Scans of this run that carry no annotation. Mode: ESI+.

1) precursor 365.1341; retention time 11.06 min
strong (>30%): 290.248 264.135 184.886 291.218 184.184 227.948 349.317 292.264 324.885 85.101 227.165 312.328

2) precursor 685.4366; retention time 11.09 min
strong (>30%): 685.430
medium (5-30%): 467.332 453.000 304.987 523.477 683.432 188.108 427.702 598.385 177.109 660.433 173.158 346.311 465.271 666.146 203.122 355.167 436.171 617.435 245.121 99.082 519.903 203.181 226.944 543.397 309.181 441.343 249.078 291.248 643.046 436.952 283.273 369.386 665.469 243.943 655.430

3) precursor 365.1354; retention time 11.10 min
strong (>30%): 95.082 90.975 362.427 183.185 324.326 162.051 245.928 282.103 73.907 363.150 329.405 349.328 166.156 241.002 229.123

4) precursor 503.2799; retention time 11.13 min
strong (>30%): 503.283
medium (5-30%): 176.065 399.242 255.226 457.288 162.051 501.342 190.904 240.971 242.851 243.115 413.279 189.123 247.133 500.407 500.482 302.167 329.754 399.315 403.229 437.230 277.213 336.174 371.173 107.965 300.799 337.094 138.908 218.918 473.388 261.148 323.957 501.401 481.215 494.315

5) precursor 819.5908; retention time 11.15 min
strong (>30%): 819.593 817.577
medium (5-30%): 816.559 229.138 145.093 226.943 563.340 181.948 519.023 626.094 815.134 176.067 817.037 707.444 816.052 473.285 287.184 122.096 206.999 817.496 314.094 251.139 478.084 815.072 465.172 815.590 817.105 269.865 815.539 136.062 715.482 805.717 203.192 369.156 283.182 448.012

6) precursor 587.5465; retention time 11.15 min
strong (>30%): 587.543
medium (5-30%): 158.965 291.231 583.884 317.032 151.146 205.038 283.267 420.125 449.174 176.067 199.138 409.264 585.407 554.374 186.125 438.294 542.956 291.183 311.187 531.515 200.949 585.465 521.312 339.350 489.457 554.860 585.552 331.204 574.883 584.876 187.065 323.142

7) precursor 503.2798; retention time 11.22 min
strong (>30%): 503.280
medium (5-30%): 501.374 457.277 501.331 119.088 80.946 240.099 449.026 81.071 180.065 113.057 158.966 168.073 341.203 457.287 386.986 307.223 197.112 177.050 284.811 289.124 144.037 415.234 140.042 296.958 311.127 392.197 412.273 501.265 501.488 162.999 253.875 302.963 438.232 256.253 443.311

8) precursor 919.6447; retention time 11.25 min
strong (>30%): 919.651 917.627 226.949
medium (5-30%): 412.177 915.659 407.296 542.183 117.094 344.910 431.310 633.403 747.493 204.126 506.272 654.336 751.673 261.107 131.034 355.205 200.121 311.114 616.136 327.074 634.409 309.279 247.133 297.205 548.436 761.773 408.778 431.917 189.074 464.285 598.005 750.545 807.253

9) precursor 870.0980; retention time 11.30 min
strong (>30%): 200.120 243.181 229.141 87.045 376.658 215.818 261.169
medium (5-30%): 301.243 621.940 174.150 255.160 403.259 287.185 290.713 315.199 475.278 635.087 175.136 868.119 117.089 561.414 754.953 176.138 786.548 403.782 258.160 865.602 203.126 280.184 399.233 375.741 579.336 197.115 368.879 371.771 432.778

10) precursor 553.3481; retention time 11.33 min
strong (>30%): 550.624 551.631
medium (5-30%): 551.351 550.697 183.208 77.871 465.267 550.568 315.290 273.052 133.083 265.167 134.016 165.089 166.092 226.944 510.328 107.969 190.896 296.092 135.019 233.133 304.120 216.924 393.411 158.963 283.183 215.169 178.118 357.238 486.357 298.313 398.692 80.073 446.986 506.653

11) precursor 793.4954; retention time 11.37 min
strong (>30%): 793.492
medium (5-30%): 130.156 791.551 559.846 157.097 295.071 496.285 791.506 177.119 535.328 659.381 418.986 647.020 233.173 341.173 419.315 197.115 445.085 557.248 653.458 790.573 288.943 504.311 789.565 718.555 118.086 186.126 218.927 352.890 535.516 707.636 709.408 368.932 376.022 561.164 216.914

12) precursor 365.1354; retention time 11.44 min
strong (>30%): 184.170 365.133 90.973 91.928 361.278 163.055 161.136 349.328 363.241 363.147 183.192

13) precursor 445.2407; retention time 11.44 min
strong (>30%): 445.238
medium (5-30%): 443.342 442.374 132.099 128.063 279.077 443.303 276.099 199.130 327.183 244.854 312.037 363.249 403.302 283.116 290.814 295.187 399.291 400.238 353.233 176.065 443.249 332.950 389.246 399.239 265.144 405.229 202.966 380.158 277.183 389.317 325.326 184.975 196.000 311.300

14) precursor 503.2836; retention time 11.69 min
strong (>30%): 503.279 457.275
medium (5-30%): 457.306 184.892 371.160 139.078 447.296 252.876 199.135 392.205 216.926 116.073 495.245 501.366 466.469 160.033 175.965 185.982 147.078 284.261 400.262 106.966 398.752 318.989 412.262 368.027 387.147 419.213 458.330 162.996 210.051 458.280 252.986 132.985 343.037 174.048

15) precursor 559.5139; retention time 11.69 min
strong (>30%): 559.513 557.440
medium (5-30%): 89.061 315.188 176.069 215.181 403.238 246.178 90.977 557.210 216.934 392.205 467.203 556.624 443.434 190.060 536.390 262.970 264.969 475.303 221.091 458.283 519.255 514.383 168.819 283.354 295.211 357.145 226.951 227.195 311.289 222.006 411.262 423.134

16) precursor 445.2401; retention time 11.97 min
strong (>30%): 445.238
medium (5-30%): 175.031 399.232 443.337 400.235 226.943 177.063 279.156 90.979 271.150 346.192 385.162 399.279 176.070 120.987 311.180 156.954 257.097 343.213 359.191 130.166 341.195 369.787 193.047 428.096 442.346 281.052 345.198 423.289 210.047 354.231 428.421 443.288 239.065 343.180 417.233

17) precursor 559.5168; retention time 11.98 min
strong (>30%): 559.511 516.330 226.961 222.972
medium (5-30%): 217.268 557.449 338.099 134.982 515.320 311.296 358.965 227.027 287.963 383.747 277.008 293.086 353.259 473.320 557.496 190.040 519.145 216.921 381.247 399.915 459.185 500.385 283.270 504.681 204.126 225.117 371.149 376.241 198.121 525.346 555.339 557.162

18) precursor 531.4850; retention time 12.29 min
strong (>30%): 531.487
medium (5-30%): 397.158 158.943 529.504 353.230 214.022 313.204 529.817 350.150 417.197 507.844 221.118 461.172 158.963 385.225 214.130 90.975 154.012 330.264 465.696 471.328 184.113 187.109 311.307 345.268 219.174 231.939 258.138 323.043 429.290 161.013 210.065 341.103 415.202 529.200 529.420

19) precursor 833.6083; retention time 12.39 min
strong (>30%): 833.610 831.591 267.087
medium (5-30%): 607.330 118.094 319.085 177.177 313.105 453.291 648.881 90.983 711.945 218.918 101.096 198.860 310.230 391.253 113.136 150.122 239.096 253.119 168.093 289.087 267.119 291.866 733.514 774.566 357.072 488.833 551.140 615.431 415.027 427.154 429.281 350.269 700.918

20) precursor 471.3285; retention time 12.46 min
strong (>30%): 471.328
medium (5-30%): 469.384 425.301 339.032 118.092 368.981 96.921 161.020 313.897 355.197 200.972 116.062 468.458 135.005 271.242 334.977 400.958 369.271 210.047 221.061 231.137 115.978 176.065 469.194 469.560 157.076 163.052 217.095 355.077 373.193 338.055 122.079 283.273 469.323 302.752 429.281

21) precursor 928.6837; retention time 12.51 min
strong (>30%): 928.685
medium (5-30%): 297.077 371.097 87.046 324.115 926.658 372.095 420.892 145.082 157.136 451.216 226.944 863.654 869.676 352.895 437.247 575.961 301.052 361.013 447.911 528.939 243.940 355.070 358.075 869.142 132.099 229.143 889.047 316.155 223.052 359.019 387.143 692.832 245.990 359.202 429.088

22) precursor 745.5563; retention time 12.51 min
strong (>30%): 745.561
medium (5-30%): 633.427 705.056 218.910 214.924 355.171 252.199 554.398 634.424 337.978 407.424 521.315 581.533 194.994 460.925 242.297 546.265 563.364 542.401 634.432 467.297 270.973 289.987 718.437 408.975 183.103 612.515 425.132 487.313 177.108 429.133 607.395 195.066 743.384 562.949 302.067

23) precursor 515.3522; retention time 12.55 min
strong (>30%): 515.354 513.413
medium (5-30%): 226.950 511.875 176.062 216.914 80.948 252.971 107.081 222.168 283.256 158.962 312.834 287.107 443.396 447.321 371.161 512.495 243.934 160.040 244.953 383.094 444.192 494.352 178.115 132.982 449.166 162.048 448.299 238.224 257.264 480.292 513.349 133.088 302.178

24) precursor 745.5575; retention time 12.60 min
strong (>30%): 745.557
medium (5-30%): 633.433 634.440
weak (<5%): 221.053 522.310 240.061 481.817 458.300 572.841 137.113 175.040 215.143 118.971 164.010 534.320 481.294 633.486 406.971 494.356 259.081 359.120 308.989 342.772 477.316 350.202 225.100 634.053 723.760 158.988 704.001 462.933 621.894 292.974 313.767 340.964 741.545

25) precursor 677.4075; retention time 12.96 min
strong (>30%): 677.408
medium (5-30%): 675.570 95.086 524.356 486.069 192.921 440.171 675.428 191.031 233.957 455.301 216.920 450.989 565.435 254.285 379.310 562.239 674.530 174.014 255.275 276.979 331.209 473.931 106.956 317.246 470.989 663.472 193.054 337.114 351.193 371.158 414.271 437.207 447.282 607.387 206.894

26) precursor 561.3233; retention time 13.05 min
strong (>30%): 561.323 559.517 559.383
medium (5-30%): 184.888 299.162 470.331 217.083 457.263 123.120 158.966 310.325 336.963 478.211 178.899 227.879 518.480 282.280 184.102 285.126 473.268 511.389 310.875 469.312 441.263 357.139 423.334 450.165 184.974 333.342 434.963 526.286 451.342 475.316 191.936 212.101 376.978

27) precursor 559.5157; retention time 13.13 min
strong (>30%): 559.521 162.051
medium (5-30%): 515.322 557.450 273.736 226.960 185.893 298.963 307.203 515.444 357.143 120.988 473.304 311.304 252.968 481.269 278.991 259.014 557.317 557.497 158.967 358.232 557.375 449.909 210.054 238.946 239.026 270.984 557.431 425.137 425.305 254.279 298.026 123.127 148.943

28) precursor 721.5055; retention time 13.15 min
strong (>30%): 685.434 226.949 216.922
medium (5-30%): 117.090 158.964 76.999 400.755 264.927 273.187 719.605 240.068 420.003 427.299 175.954 299.018 320.137 686.445 244.164 452.289 203.136 315.071 374.243 232.903 244.944 400.266 675.140 719.490 195.072 496.755 525.370 683.414 580.541 659.651 718.603 387.221 135.000

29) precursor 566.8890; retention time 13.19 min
strong (>30%): 226.951 158.964
medium (5-30%): 227.951 162.048 310.303 90.980 147.810 517.327 311.287 364.804 564.833 208.957 296.911 216.919 565.249 211.089 312.318 327.343 175.041 182.904 539.207 346.873 362.855 282.274 279.097 293.870 300.308 435.316 473.307 455.279 284.291 159.970 507.347 345.135 360.085 195.058

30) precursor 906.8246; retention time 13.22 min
strong (>30%): 362.924 430.912 226.951 566.889 498.894
medium (5-30%): 242.283 294.939 247.171 226.980 567.871 158.962 336.920 80.074 140.078 635.868 132.070 663.443 479.978 226.809 600.867 158.871 509.525 378.897 659.330 312.044 431.916 842.638 684.013 329.243 506.989 698.800 244.307 216.926 439.877 839.828 551.337

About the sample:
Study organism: Homo sapiens
MS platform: maXis
Preparation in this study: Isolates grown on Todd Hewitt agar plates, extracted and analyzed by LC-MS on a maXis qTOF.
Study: CF Strains Todd Hewitt Agar
